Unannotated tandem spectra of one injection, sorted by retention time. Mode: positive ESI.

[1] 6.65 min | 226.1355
<pre>
Mz=226.136; h=100,
Mz=208.125; h=1,
Mz=151.089; h=1
</pre>

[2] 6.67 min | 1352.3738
<pre>
Mz=359.029; h=65,
Mz=355.070; h=64,
Mz=300.063; h=27,
Mz=299.062; h=100,
Mz=285.010; h=36,
Mz=239.095; h=91,
Mz=225.043; h=67,
Mz=221.085; h=34,
Mz=167.056; h=63,
Mz=149.045; h=33
</pre>

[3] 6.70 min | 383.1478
<pre>
Mz=383.148; h=100,
Mz=363.142; h=14,
Mz=360.029; h=1,
Mz=343.136; h=30,
Mz=210.090; h=1,
Mz=81.070; h=1
</pre>

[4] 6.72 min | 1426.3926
<pre>
Mz=359.029; h=62,
Mz=355.070; h=52,
Mz=300.061; h=26,
Mz=299.062; h=100,
Mz=285.011; h=29,
Mz=239.095; h=93,
Mz=225.043; h=59,
Mz=221.085; h=29,
Mz=167.056; h=50,
Mz=149.045; h=29
</pre>

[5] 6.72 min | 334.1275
<pre>
Mz=334.128; h=38,
Mz=314.121; h=79,
Mz=294.115; h=100,
Mz=274.109; h=4
</pre>

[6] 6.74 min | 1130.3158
<pre>
Mz=359.029; h=79,
Mz=355.070; h=81,
Mz=300.063; h=34,
Mz=299.062; h=100,
Mz=285.010; h=42,
Mz=239.095; h=94,
Mz=225.043; h=63,
Mz=167.056; h=63,
Mz=149.045; h=40,
Mz=91.058; h=40
</pre>

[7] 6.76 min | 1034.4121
<pre>
Mz=973.397; h=40,
Mz=839.321; h=9,
Mz=549.227; h=23,
Mz=509.197; h=12,
Mz=345.187; h=9,
Mz=295.133; h=91,
Mz=255.102; h=74,
Mz=251.144; h=51,
Mz=211.113; h=12,
Mz=135.081; h=100
</pre>

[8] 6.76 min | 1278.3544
<pre>
Mz=359.029; h=58,
Mz=355.071; h=60,
Mz=300.062; h=26,
Mz=299.062; h=100,
Mz=285.010; h=29,
Mz=239.095; h=85,
Mz=225.043; h=54,
Mz=221.085; h=25,
Mz=167.056; h=56,
Mz=149.045; h=28
</pre>

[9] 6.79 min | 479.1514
<pre>
Mz=479.152; h=7,
Mz=97.011; h=100
</pre>

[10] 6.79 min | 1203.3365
<pre>
Mz=360.030; h=31,
Mz=359.029; h=78,
Mz=355.071; h=58,
Mz=300.063; h=28,
Mz=299.062; h=100,
Mz=285.010; h=31,
Mz=239.095; h=83,
Mz=225.043; h=58,
Mz=167.056; h=57,
Mz=149.045; h=31
</pre>

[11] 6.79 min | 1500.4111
<pre>
Mz=359.029; h=66,
Mz=355.070; h=58,
Mz=300.062; h=28,
Mz=299.062; h=100,
Mz=285.010; h=35,
Mz=239.095; h=100,
Mz=225.043; h=76,
Mz=221.084; h=29,
Mz=167.056; h=69,
Mz=149.045; h=32
</pre>

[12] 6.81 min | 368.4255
<pre>
Mz=368.426; h=100,
Mz=60.082; h=1
</pre>

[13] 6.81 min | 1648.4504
<pre>
Mz=359.029; h=57,
Mz=355.070; h=53,
Mz=300.064; h=22,
Mz=299.062; h=100,
Mz=285.010; h=27,
Mz=239.095; h=98,
Mz=225.043; h=72,
Mz=221.085; h=30,
Mz=167.056; h=49,
Mz=149.045; h=29
</pre>

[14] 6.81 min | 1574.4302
<pre>
Mz=359.029; h=60,
Mz=355.071; h=52,
Mz=300.063; h=25,
Mz=299.062; h=100,
Mz=285.010; h=29,
Mz=239.095; h=91,
Mz=225.043; h=68,
Mz=221.085; h=32,
Mz=167.056; h=56,
Mz=149.045; h=27
</pre>

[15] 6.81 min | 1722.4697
<pre>
Mz=359.029; h=60,
Mz=355.070; h=42,
Mz=300.062; h=24,
Mz=299.062; h=100,
Mz=285.010; h=29,
Mz=239.095; h=97,
Mz=225.043; h=74,
Mz=221.085; h=29,
Mz=167.056; h=50,
Mz=149.045; h=30
</pre>

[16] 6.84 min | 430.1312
<pre>
Mz=430.131; h=6,
Mz=97.011; h=100
</pre>

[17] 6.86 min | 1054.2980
<pre>
Mz=359.029; h=67,
Mz=355.070; h=91,
Mz=299.062; h=100,
Mz=285.010; h=35,
Mz=239.095; h=74,
Mz=225.043; h=41,
Mz=221.085; h=31,
Mz=167.056; h=35,
Mz=149.045; h=33,
Mz=73.047; h=54
</pre>

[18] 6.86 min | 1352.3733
<pre>
Mz=359.029; h=65,
Mz=355.070; h=64,
Mz=300.062; h=30,
Mz=299.062; h=92,
Mz=285.010; h=36,
Mz=239.095; h=100,
Mz=225.043; h=65,
Mz=221.085; h=29,
Mz=167.056; h=61,
Mz=149.045; h=30
</pre>

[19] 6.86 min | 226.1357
<pre>
Mz=226.136; h=100,
Mz=208.125; h=1,
Mz=184.089; h=1,
Mz=151.089; h=1
</pre>

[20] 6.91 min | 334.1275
<pre>
Mz=334.128; h=36,
Mz=314.121; h=80,
Mz=294.115; h=100,
Mz=274.109; h=3
</pre>

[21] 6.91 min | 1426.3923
<pre>
Mz=360.029; h=25,
Mz=359.029; h=69,
Mz=355.071; h=56,
Mz=299.062; h=100,
Mz=285.009; h=30,
Mz=239.095; h=91,
Mz=225.043; h=63,
Mz=221.085; h=29,
Mz=167.056; h=63,
Mz=149.045; h=28
</pre>

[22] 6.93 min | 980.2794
<pre>
Mz=415.037; h=23,
Mz=359.029; h=79,
Mz=355.070; h=47,
Mz=299.062; h=100,
Mz=239.095; h=57,
Mz=225.043; h=43,
Mz=167.056; h=40,
Mz=149.045; h=26,
Mz=91.058; h=34,
Mz=73.048; h=40
</pre>

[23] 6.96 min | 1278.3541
<pre>
Mz=359.029; h=58,
Mz=355.070; h=58,
Mz=300.061; h=29,
Mz=299.062; h=100,
Mz=285.010; h=32,
Mz=239.095; h=83,
Mz=225.043; h=58,
Mz=221.085; h=28,
Mz=167.056; h=60,
Mz=149.045; h=29
</pre>

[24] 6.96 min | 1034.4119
<pre>
Mz=973.397; h=37,
Mz=879.355; h=10,
Mz=549.227; h=19,
Mz=509.197; h=13,
Mz=345.185; h=12,
Mz=295.133; h=77,
Mz=255.102; h=66,
Mz=251.143; h=42,
Mz=211.111; h=11,
Mz=135.081; h=100
</pre>

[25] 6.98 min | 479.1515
<pre>
Mz=479.152; h=8,
Mz=97.011; h=100
</pre>

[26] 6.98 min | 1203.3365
<pre>
Mz=360.030; h=29,
Mz=359.029; h=77,
Mz=355.071; h=56,
Mz=300.063; h=32,
Mz=299.062; h=100,
Mz=285.010; h=33,
Mz=239.095; h=91,
Mz=225.043; h=57,
Mz=167.056; h=54,
Mz=91.058; h=31
</pre>

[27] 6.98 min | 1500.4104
<pre>
Mz=359.029; h=54,
Mz=355.070; h=53,
Mz=300.062; h=22,
Mz=299.062; h=100,
Mz=285.010; h=28,
Mz=239.095; h=90,
Mz=225.043; h=68,
Mz=221.085; h=27,
Mz=167.056; h=55,
Mz=149.045; h=30
</pre>

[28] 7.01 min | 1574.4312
<pre>
Mz=359.029; h=59,
Mz=355.070; h=61,
Mz=300.063; h=25,
Mz=299.062; h=99,
Mz=285.010; h=31,
Mz=239.095; h=100,
Mz=225.043; h=75,
Mz=221.084; h=29,
Mz=167.056; h=59,
Mz=149.045; h=35
</pre>

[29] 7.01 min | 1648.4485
<pre>
Mz=359.029; h=63,
Mz=355.070; h=53,
Mz=300.063; h=24,
Mz=299.062; h=99,
Mz=285.009; h=34,
Mz=239.095; h=100,
Mz=225.043; h=89,
Mz=221.085; h=34,
Mz=167.056; h=52,
Mz=149.045; h=32
</pre>

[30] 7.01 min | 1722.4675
<pre>
Mz=359.029; h=56,
Mz=355.071; h=52,
Mz=300.063; h=25,
Mz=299.062; h=96,
Mz=285.010; h=31,
Mz=239.095; h=100,
Mz=225.043; h=75,
Mz=221.085; h=30,
Mz=167.056; h=51,
Mz=149.045; h=29
</pre>

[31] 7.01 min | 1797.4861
<pre>
Mz=359.029; h=57,
Mz=355.070; h=43,
Mz=300.062; h=33,
Mz=299.062; h=100,
Mz=285.010; h=28,
Mz=239.095; h=98,
Mz=225.043; h=71,
Mz=221.085; h=29,
Mz=167.056; h=50,
Mz=149.045; h=36
</pre>

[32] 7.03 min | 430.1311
<pre>
Mz=430.132; h=6,
Mz=97.011; h=100
</pre>

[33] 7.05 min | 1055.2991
<pre>
Mz=359.029; h=58,
Mz=355.071; h=73,
Mz=300.063; h=33,
Mz=299.062; h=100,
Mz=285.009; h=34,
Mz=239.095; h=71,
Mz=225.043; h=47,
Mz=167.056; h=45,
Mz=91.058; h=34,
Mz=73.048; h=60
</pre>

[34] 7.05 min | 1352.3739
<pre>
Mz=359.029; h=69,
Mz=355.070; h=60,
Mz=300.062; h=27,
Mz=299.062; h=98,
Mz=285.010; h=35,
Mz=239.095; h=100,
Mz=225.043; h=66,
Mz=221.085; h=28,
Mz=167.056; h=60,
Mz=149.045; h=29
</pre>

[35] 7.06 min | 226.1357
<pre>
Mz=226.136; h=100,
Mz=208.125; h=1,
Mz=151.088; h=1
</pre>

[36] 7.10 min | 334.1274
<pre>
Mz=334.128; h=35,
Mz=314.122; h=72,
Mz=294.115; h=100,
Mz=274.109; h=4
</pre>

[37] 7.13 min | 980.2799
<pre>
Mz=359.029; h=74,
Mz=355.070; h=49,
Mz=299.062; h=100,
Mz=239.095; h=56,
Mz=225.043; h=39,
Mz=221.085; h=23,
Mz=167.056; h=36,
Mz=149.045; h=28,
Mz=91.058; h=26,
Mz=73.048; h=45
</pre>

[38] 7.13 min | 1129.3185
<pre>
Mz=360.028; h=40,
Mz=359.029; h=90,
Mz=355.070; h=91,
Mz=299.062; h=97,
Mz=285.010; h=42,
Mz=239.095; h=100,
Mz=225.043; h=66,
Mz=167.056; h=55,
Mz=149.045; h=42,
Mz=91.058; h=40
</pre>

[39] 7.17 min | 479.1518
<pre>
Mz=479.153; h=8,
Mz=97.011; h=100
</pre>

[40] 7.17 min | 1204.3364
<pre>
Mz=360.029; h=29,
Mz=359.029; h=71,
Mz=355.071; h=51,
Mz=300.063; h=28,
Mz=299.062; h=100,
Mz=285.010; h=31,
Mz=239.096; h=85,
Mz=225.043; h=52,
Mz=167.056; h=55,
Mz=91.058; h=36
</pre>

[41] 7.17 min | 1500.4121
<pre>
Mz=359.029; h=62,
Mz=355.070; h=59,
Mz=300.062; h=27,
Mz=299.062; h=100,
Mz=285.010; h=33,
Mz=239.095; h=97,
Mz=225.043; h=65,
Mz=221.085; h=30,
Mz=167.056; h=55,
Mz=149.045; h=29
</pre>

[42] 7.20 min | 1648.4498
<pre>
Mz=359.029; h=65,
Mz=355.071; h=54,
Mz=300.063; h=21,
Mz=299.062; h=100,
Mz=285.010; h=27,
Mz=239.096; h=93,
Mz=225.043; h=70,
Mz=221.085; h=28,
Mz=167.056; h=50,
Mz=149.045; h=28
</pre>

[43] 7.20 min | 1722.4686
<pre>
Mz=359.029; h=56,
Mz=355.071; h=49,
Mz=300.063; h=24,
Mz=299.062; h=100,
Mz=285.010; h=31,
Mz=239.095; h=99,
Mz=225.043; h=79,
Mz=221.085; h=33,
Mz=167.056; h=50,
Mz=149.045; h=34
</pre>

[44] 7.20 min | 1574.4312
<pre>
Mz=359.029; h=59,
Mz=355.071; h=49,
Mz=300.063; h=26,
Mz=299.062; h=100,
Mz=285.010; h=29,
Mz=239.096; h=94,
Mz=225.043; h=67,
Mz=221.084; h=24,
Mz=167.056; h=48,
Mz=149.045; h=29
</pre>

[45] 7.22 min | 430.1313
<pre>
Mz=430.132; h=6,
Mz=97.011; h=100
</pre>

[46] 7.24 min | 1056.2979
<pre>
Mz=359.029; h=62,
Mz=355.071; h=74,
Mz=299.062; h=100,
Mz=285.010; h=34,
Mz=239.095; h=84,
Mz=225.043; h=54,
Mz=167.056; h=52,
Mz=149.045; h=50,
Mz=91.058; h=38,
Mz=73.048; h=82
</pre>

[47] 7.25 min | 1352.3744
<pre>
Mz=359.029; h=65,
Mz=355.071; h=62,
Mz=300.063; h=25,
Mz=299.062; h=100,
Mz=285.010; h=37,
Mz=239.096; h=98,
Mz=225.043; h=69,
Mz=221.085; h=33,
Mz=167.056; h=57,
Mz=149.045; h=33
</pre>

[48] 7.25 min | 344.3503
<pre>
Mz=344.351; h=100,
Mz=241.236; h=2,
Mz=240.232; h=1,
Mz=216.811; h=1
</pre>

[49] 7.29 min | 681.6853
<pre>
Mz=645.629; h=11,
Mz=384.327; h=3,
Mz=381.384; h=19,
Mz=364.359; h=4,
Mz=344.351; h=100,
Mz=105.070; h=4,
Mz=100.113; h=8
</pre>

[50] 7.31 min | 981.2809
<pre>
Mz=360.030; h=32,
Mz=359.029; h=75,
Mz=355.070; h=43,
Mz=300.063; h=46,
Mz=299.062; h=100,
Mz=239.095; h=60,
Mz=225.043; h=45,
Mz=167.056; h=48,
Mz=91.058; h=50,
Mz=73.048; h=51
</pre>

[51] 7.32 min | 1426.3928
<pre>
Mz=359.029; h=79,
Mz=355.071; h=59,
Mz=300.062; h=27,
Mz=299.062; h=100,
Mz=285.010; h=33,
Mz=239.095; h=93,
Mz=225.043; h=68,
Mz=221.085; h=31,
Mz=167.056; h=58,
Mz=149.045; h=34
</pre>

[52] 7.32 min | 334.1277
<pre>
Mz=334.128; h=36,
Mz=314.122; h=74,
Mz=294.115; h=100,
Mz=274.109; h=4
</pre>

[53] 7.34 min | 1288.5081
<pre>
Mz=1227.494; h=63,
Mz=549.229; h=18,
Mz=509.196; h=8,
Mz=345.185; h=10,
Mz=295.134; h=82,
Mz=255.102; h=46,
Mz=251.144; h=49,
Mz=211.112; h=12,
Mz=135.081; h=100,
Mz=107.050; h=9
</pre>

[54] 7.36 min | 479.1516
<pre>
Mz=479.152; h=8,
Mz=97.011; h=100
</pre>

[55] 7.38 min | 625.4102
<pre>
Mz=215.039; h=5,
Mz=105.070; h=100
</pre>

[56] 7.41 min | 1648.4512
<pre>
Mz=359.030; h=61,
Mz=355.070; h=53,
Mz=300.063; h=26,
Mz=299.062; h=93,
Mz=285.010; h=29,
Mz=239.095; h=100,
Mz=225.043; h=76,
Mz=221.085; h=28,
Mz=167.056; h=53,
Mz=149.045; h=29
</pre>

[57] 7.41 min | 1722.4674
<pre>
Mz=359.030; h=54,
Mz=355.071; h=48,
Mz=300.063; h=21,
Mz=299.062; h=95,
Mz=285.010; h=27,
Mz=239.095; h=100,
Mz=225.043; h=76,
Mz=221.085; h=33,
Mz=167.056; h=46,
Mz=149.045; h=30
</pre>

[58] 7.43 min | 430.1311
<pre>
Mz=430.132; h=5,
Mz=97.011; h=100
</pre>

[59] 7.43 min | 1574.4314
<pre>
Mz=359.029; h=64,
Mz=355.070; h=52,
Mz=300.063; h=27,
Mz=299.062; h=100,
Mz=285.010; h=34,
Mz=239.095; h=97,
Mz=225.043; h=77,
Mz=221.085; h=33,
Mz=167.056; h=64,
Mz=149.045; h=31
</pre>

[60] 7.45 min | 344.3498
<pre>
Mz=344.350; h=100,
Mz=60.918; h=1
</pre>

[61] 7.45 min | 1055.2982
<pre>
Mz=359.029; h=56,
Mz=355.070; h=73,
Mz=300.062; h=36,
Mz=299.062; h=100,
Mz=285.010; h=39,
Mz=239.095; h=76,
Mz=225.043; h=43,
Mz=167.056; h=48,
Mz=149.045; h=36,
Mz=73.048; h=63
</pre>

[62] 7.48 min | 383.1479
<pre>
Mz=383.148; h=100,
Mz=363.142; h=14,
Mz=360.030; h=1,
Mz=343.136; h=30,
Mz=210.090; h=1,
Mz=81.071; h=1
</pre>

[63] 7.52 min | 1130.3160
<pre>
Mz=360.030; h=34,
Mz=359.029; h=79,
Mz=355.071; h=78,
Mz=299.062; h=100,
Mz=285.010; h=37,
Mz=239.096; h=93,
Mz=225.043; h=59,
Mz=167.056; h=63,
Mz=149.045; h=42,
Mz=91.058; h=41
</pre>

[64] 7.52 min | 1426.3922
<pre>
Mz=359.029; h=65,
Mz=355.071; h=57,
Mz=300.062; h=29,
Mz=299.062; h=100,
Mz=285.010; h=27,
Mz=239.095; h=94,
Mz=225.044; h=58,
Mz=221.085; h=31,
Mz=167.056; h=50,
Mz=149.045; h=37
</pre>

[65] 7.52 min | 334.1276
<pre>
Mz=334.128; h=32,
Mz=314.122; h=69,
Mz=294.115; h=100,
Mz=274.109; h=4
</pre>

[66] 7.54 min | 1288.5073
<pre>
Mz=1227.493; h=62,
Mz=549.228; h=15,
Mz=509.194; h=9,
Mz=345.186; h=12,
Mz=295.133; h=79,
Mz=255.102; h=48,
Mz=251.143; h=50,
Mz=211.112; h=12,
Mz=135.081; h=100,
Mz=107.050; h=10
</pre>

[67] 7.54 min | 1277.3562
<pre>
Mz=359.029; h=62,
Mz=355.071; h=59,
Mz=300.063; h=29,
Mz=299.062; h=100,
Mz=285.011; h=30,
Mz=239.096; h=82,
Mz=225.044; h=51,
Mz=221.085; h=31,
Mz=167.056; h=55,
Mz=149.045; h=25
</pre>

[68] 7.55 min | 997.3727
<pre>
Mz=997.373; h=100,
Mz=972.785; h=12,
Mz=686.813; h=10,
Mz=570.269; h=14,
Mz=413.924; h=12,
Mz=396.672; h=13,
Mz=218.835; h=53,
Mz=81.070; h=11
</pre>

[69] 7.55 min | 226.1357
<pre>
Mz=226.136; h=100,
Mz=208.125; h=1,
Mz=151.088; h=1
</pre>

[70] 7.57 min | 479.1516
<pre>
Mz=479.152; h=7,
Mz=97.011; h=100
</pre>

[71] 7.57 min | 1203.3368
<pre>
Mz=359.029; h=85,
Mz=355.071; h=61,
Mz=300.063; h=36,
Mz=299.062; h=100,
Mz=285.010; h=33,
Mz=239.096; h=89,
Mz=225.043; h=68,
Mz=167.056; h=54,
Mz=149.045; h=32,
Mz=91.058; h=33
</pre>

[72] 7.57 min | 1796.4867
<pre>
Mz=359.029; h=57,
Mz=355.071; h=52,
Mz=300.063; h=21,
Mz=299.062; h=100,
Mz=285.010; h=32,
Mz=239.095; h=95,
Mz=225.043; h=72,
Mz=221.085; h=30,
Mz=167.056; h=50,
Mz=149.045; h=35
</pre>

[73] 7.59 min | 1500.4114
<pre>
Mz=359.029; h=66,
Mz=355.070; h=56,
Mz=299.062; h=98,
Mz=295.133; h=33,
Mz=239.095; h=100,
Mz=225.043; h=63,
Mz=221.085; h=27,
Mz=167.056; h=58,
Mz=149.045; h=31,
Mz=135.081; h=42
</pre>

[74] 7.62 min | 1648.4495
<pre>
Mz=359.028; h=62,
Mz=355.071; h=41,
Mz=300.063; h=23,
Mz=299.062; h=96,
Mz=285.010; h=31,
Mz=239.095; h=100,
Mz=225.043; h=70,
Mz=221.085; h=26,
Mz=167.056; h=52,
Mz=149.045; h=27
</pre>

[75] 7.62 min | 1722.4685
<pre>
Mz=359.029; h=60,
Mz=355.070; h=47,
Mz=300.063; h=23,
Mz=299.062; h=100,
Mz=285.010; h=28,
Mz=239.095; h=97,
Mz=225.043; h=72,
Mz=221.085; h=31,
Mz=167.056; h=53,
Mz=149.045; h=32
</pre>

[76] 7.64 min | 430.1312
<pre>
Mz=430.132; h=6,
Mz=97.011; h=100
</pre>

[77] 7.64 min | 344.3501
<pre>
Mz=344.351; h=100,
Mz=241.236; h=4,
Mz=240.233; h=1
</pre>

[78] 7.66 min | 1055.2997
<pre>
Mz=359.029; h=54,
Mz=356.071; h=37,
Mz=355.071; h=76,
Mz=300.062; h=34,
Mz=299.062; h=100,
Mz=239.095; h=72,
Mz=225.043; h=40,
Mz=167.056; h=43,
Mz=149.045; h=32,
Mz=73.048; h=57
</pre>

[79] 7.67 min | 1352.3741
<pre>
Mz=359.029; h=62,
Mz=355.070; h=61,
Mz=300.062; h=31,
Mz=299.062; h=100,
Mz=285.010; h=35,
Mz=239.095; h=96,
Mz=225.043; h=70,
Mz=221.085; h=33,
Mz=167.056; h=59,
Mz=149.045; h=32
</pre>

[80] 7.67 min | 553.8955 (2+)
<pre>
Mz=553.896; h=32,
Mz=485.287; h=15,
Mz=454.345; h=15,
Mz=453.843; h=36,
Mz=353.293; h=15,
Mz=340.321; h=100,
Mz=284.186; h=21,
Mz=283.263; h=23,
Mz=202.108; h=49,
Mz=123.117; h=41
</pre>

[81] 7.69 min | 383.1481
<pre>
Mz=383.148; h=100,
Mz=363.142; h=13,
Mz=360.029; h=1,
Mz=343.136; h=28,
Mz=210.090; h=1,
Mz=109.102; h=1,
Mz=81.070; h=1
</pre>

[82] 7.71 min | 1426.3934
<pre>
Mz=359.029; h=67,
Mz=355.070; h=56,
Mz=300.063; h=29,
Mz=299.062; h=100,
Mz=285.010; h=30,
Mz=239.095; h=94,
Mz=225.043; h=66,
Mz=221.085; h=30,
Mz=167.056; h=55,
Mz=149.045; h=29
</pre>

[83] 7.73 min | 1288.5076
<pre>
Mz=1227.492; h=64,
Mz=549.228; h=18,
Mz=509.195; h=9,
Mz=345.185; h=11,
Mz=295.133; h=76,
Mz=255.102; h=45,
Mz=251.143; h=47,
Mz=211.112; h=11,
Mz=135.081; h=100,
Mz=107.049; h=8
</pre>

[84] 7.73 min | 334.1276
<pre>
Mz=334.128; h=34,
Mz=314.121; h=71,
Mz=294.115; h=100,
Mz=274.109; h=3
</pre>

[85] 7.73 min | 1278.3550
<pre>
Mz=359.029; h=62,
Mz=355.070; h=57,
Mz=300.063; h=29,
Mz=299.062; h=100,
Mz=285.010; h=27,
Mz=239.095; h=86,
Mz=225.043; h=62,
Mz=221.085; h=27,
Mz=167.056; h=58,
Mz=149.045; h=23
</pre>

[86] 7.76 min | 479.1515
<pre>
Mz=479.152; h=8,
Mz=97.011; h=100
</pre>

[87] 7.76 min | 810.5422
<pre>
Mz=184.074; h=100,
Mz=125.000; h=4,
Mz=86.097; h=9
</pre>

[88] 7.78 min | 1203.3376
<pre>
Mz=360.030; h=29,
Mz=359.029; h=80,
Mz=355.070; h=52,
Mz=300.062; h=31,
Mz=299.062; h=100,
Mz=285.010; h=31,
Mz=239.095; h=90,
Mz=225.043; h=56,
Mz=167.056; h=57,
Mz=91.058; h=31
</pre>

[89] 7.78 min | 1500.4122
<pre>
Mz=359.029; h=49,
Mz=355.071; h=45,
Mz=299.062; h=72,
Mz=295.134; h=63,
Mz=251.144; h=31,
Mz=239.095; h=67,
Mz=225.043; h=52,
Mz=167.056; h=49,
Mz=135.081; h=100,
Mz=119.086; h=58
</pre>

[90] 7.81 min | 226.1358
<pre>
Mz=226.136; h=100,
Mz=208.125; h=1,
Mz=184.073; h=1,
Mz=151.089; h=1
</pre>

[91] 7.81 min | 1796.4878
<pre>
Mz=359.029; h=60,
Mz=355.070; h=46,
Mz=300.063; h=21,
Mz=299.062; h=100,
Mz=285.010; h=27,
Mz=239.095; h=98,
Mz=225.043; h=75,
Mz=221.085; h=29,
Mz=167.056; h=51,
Mz=149.045; h=27
</pre>

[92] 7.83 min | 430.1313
<pre>
Mz=430.132; h=6,
Mz=97.011; h=100
</pre>

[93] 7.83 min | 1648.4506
<pre>
Mz=359.030; h=60,
Mz=355.071; h=48,
Mz=300.063; h=26,
Mz=299.062; h=100,
Mz=285.009; h=31,
Mz=239.095; h=97,
Mz=225.043; h=71,
Mz=221.085; h=29,
Mz=167.056; h=56,
Mz=149.045; h=29
</pre>

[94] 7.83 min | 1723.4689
<pre>
Mz=359.029; h=57,
Mz=355.071; h=44,
Mz=300.063; h=30,
Mz=299.062; h=100,
Mz=285.010; h=31,
Mz=239.096; h=98,
Mz=225.043; h=78,
Mz=221.085; h=31,
Mz=167.056; h=59,
Mz=149.045; h=34
</pre>

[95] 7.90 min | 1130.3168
<pre>
Mz=359.029; h=83,
Mz=355.070; h=66,
Mz=299.062; h=100,
Mz=285.010; h=39,
Mz=239.096; h=99,
Mz=225.044; h=60,
Mz=221.085; h=33,
Mz=167.056; h=56,
Mz=149.045; h=34,
Mz=91.058; h=39
</pre>

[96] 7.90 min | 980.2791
<pre>
Mz=359.029; h=85,
Mz=355.070; h=51,
Mz=299.062; h=100,
Mz=285.010; h=24,
Mz=239.095; h=64,
Mz=225.043; h=42,
Mz=167.056; h=35,
Mz=149.045; h=27,
Mz=91.058; h=27,
Mz=73.048; h=51
</pre>

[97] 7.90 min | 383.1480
<pre>
Mz=383.148; h=100,
Mz=363.142; h=13,
Mz=343.136; h=29,
Mz=327.079; h=1,
Mz=210.089; h=1
</pre>

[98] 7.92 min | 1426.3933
<pre>
Mz=360.029; h=24,
Mz=359.029; h=76,
Mz=355.071; h=57,
Mz=299.062; h=100,
Mz=285.009; h=27,
Mz=239.095; h=92,
Mz=225.043; h=72,
Mz=221.085; h=29,
Mz=167.056; h=62,
Mz=149.045; h=36
</pre>

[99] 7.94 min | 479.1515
<pre>
Mz=479.153; h=8,
Mz=97.011; h=100
</pre>

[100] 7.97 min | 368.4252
<pre>
Mz=368.426; h=100,
Mz=344.977; h=2,
Mz=327.078; h=3,
Mz=215.060; h=3,
Mz=60.082; h=1
</pre>

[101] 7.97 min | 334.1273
<pre>
Mz=334.128; h=36,
Mz=314.122; h=79,
Mz=294.115; h=100,
Mz=274.109; h=3,
Mz=215.151; h=5
</pre>

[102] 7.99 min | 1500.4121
<pre>
Mz=359.029; h=66,
Mz=355.071; h=57,
Mz=299.062; h=94,
Mz=285.010; h=31,
Mz=239.095; h=100,
Mz=225.043; h=70,
Mz=221.085; h=30,
Mz=167.056; h=55,
Mz=149.045; h=32,
Mz=135.081; h=27
</pre>

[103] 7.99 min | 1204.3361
<pre>
Mz=359.029; h=76,
Mz=355.070; h=58,
Mz=300.062; h=32,
Mz=299.062; h=100,
Mz=285.010; h=34,
Mz=239.095; h=88,
Mz=225.043; h=62,
Mz=221.085; h=30,
Mz=167.056; h=55,
Mz=149.045; h=34
</pre>

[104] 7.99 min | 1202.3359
<pre>
Mz=359.029; h=74,
Mz=355.071; h=69,
Mz=299.062; h=100,
Mz=285.011; h=31,
Mz=239.095; h=74,
Mz=225.043; h=55,
Mz=221.084; h=27,
Mz=167.055; h=49,
Mz=149.045; h=24,
Mz=91.058; h=22
</pre>

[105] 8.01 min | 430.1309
<pre>
Mz=430.132; h=7,
Mz=215.223; h=3,
Mz=97.011; h=100
</pre>

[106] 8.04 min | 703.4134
<pre>
Mz=703.407; h=53,
Mz=685.399; h=9,
Mz=671.385; h=100,
Mz=645.369; h=20,
Mz=497.281; h=14,
Mz=483.230; h=8,
Mz=385.330; h=14,
Mz=384.325; h=7,
Mz=185.078; h=10,
Mz=184.074; h=79
</pre>

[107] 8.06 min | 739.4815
<pre>
Mz=648.433; h=3,
Mz=184.074; h=11,
Mz=59.061; h=100
</pre>

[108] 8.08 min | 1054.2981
<pre>
Mz=359.029; h=62,
Mz=355.070; h=98,
Mz=299.062; h=100,
Mz=285.010; h=33,
Mz=239.095; h=71,
Mz=225.043; h=43,
Mz=167.056; h=45,
Mz=149.045; h=26,
Mz=91.058; h=26,
Mz=73.048; h=45
</pre>

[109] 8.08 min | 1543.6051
<pre>
Mz=1482.591; h=82,
Mz=549.228; h=14,
Mz=296.137; h=17,
Mz=295.133; h=71,
Mz=255.102; h=43,
Mz=252.147; h=10,
Mz=251.144; h=47,
Mz=136.084; h=10,
Mz=135.081; h=100,
Mz=107.050; h=12
</pre>

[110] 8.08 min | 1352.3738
<pre>
Mz=359.029; h=65,
Mz=355.070; h=56,
Mz=300.062; h=31,
Mz=299.062; h=100,
Mz=285.010; h=31,
Mz=239.095; h=89,
Mz=225.043; h=68,
Mz=221.085; h=31,
Mz=167.056; h=50,
Mz=149.045; h=34
</pre>

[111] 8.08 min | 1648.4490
<pre>
Mz=359.029; h=62,
Mz=355.070; h=52,
Mz=300.063; h=23,
Mz=299.062; h=100,
Mz=285.010; h=30,
Mz=239.095; h=94,
Mz=225.043; h=76,
Mz=221.085; h=29,
Mz=167.056; h=53,
Mz=149.045; h=28
</pre>

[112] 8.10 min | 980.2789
<pre>
Mz=359.029; h=86,
Mz=355.070; h=52,
Mz=299.062; h=100,
Mz=285.010; h=23,
Mz=239.095; h=60,
Mz=225.043; h=42,
Mz=167.056; h=45,
Mz=149.045; h=26,
Mz=91.058; h=30,
Mz=73.048; h=43
</pre>

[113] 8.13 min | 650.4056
<pre>
Mz=594.348; h=17,
Mz=538.281; h=100,
Mz=537.277; h=30,
Mz=482.218; h=74,
Mz=481.214; h=36,
Mz=426.155; h=54,
Mz=425.152; h=39,
Mz=370.092; h=24,
Mz=369.090; h=29,
Mz=57.071; h=19
</pre>

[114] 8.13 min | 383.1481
<pre>
Mz=383.148; h=100,
Mz=363.142; h=15,
Mz=360.031; h=1,
Mz=343.136; h=29,
Mz=327.078; h=2,
Mz=210.091; h=1,
Mz=81.070; h=1
</pre>

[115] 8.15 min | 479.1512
<pre>
Mz=479.154; h=9,
Mz=97.011; h=100
</pre>

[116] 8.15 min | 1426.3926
<pre>
Mz=359.029; h=67,
Mz=355.071; h=57,
Mz=300.062; h=25,
Mz=299.062; h=100,
Mz=285.009; h=30,
Mz=239.095; h=90,
Mz=225.043; h=70,
Mz=221.085; h=33,
Mz=167.056; h=52,
Mz=149.045; h=33
</pre>

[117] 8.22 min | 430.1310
<pre>
Mz=430.131; h=6,
Mz=165.092; h=5,
Mz=97.011; h=100
</pre>

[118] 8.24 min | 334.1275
<pre>
Mz=334.128; h=33,
Mz=314.122; h=73,
Mz=294.115; h=100,
Mz=274.109; h=4
</pre>

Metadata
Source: Danio rerio
Acquired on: Thermo Q Exactive HF-X Orbitrap
Preparation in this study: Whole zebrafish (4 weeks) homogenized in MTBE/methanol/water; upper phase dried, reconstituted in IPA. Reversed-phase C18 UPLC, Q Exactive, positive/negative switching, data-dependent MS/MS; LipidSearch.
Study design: Lipidomics of skeletal muscle from zebrafish lacking Tango2, a gene mutated in human episodic rhabdomyolysis, compared with wild-type siblings. The study asks how Tango2 deficiency alters glycerolipid composition at the basal state.
Method: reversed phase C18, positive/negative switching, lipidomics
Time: 4 weeks
Material: muscle
Genotype: tango2 mutant
Dataset: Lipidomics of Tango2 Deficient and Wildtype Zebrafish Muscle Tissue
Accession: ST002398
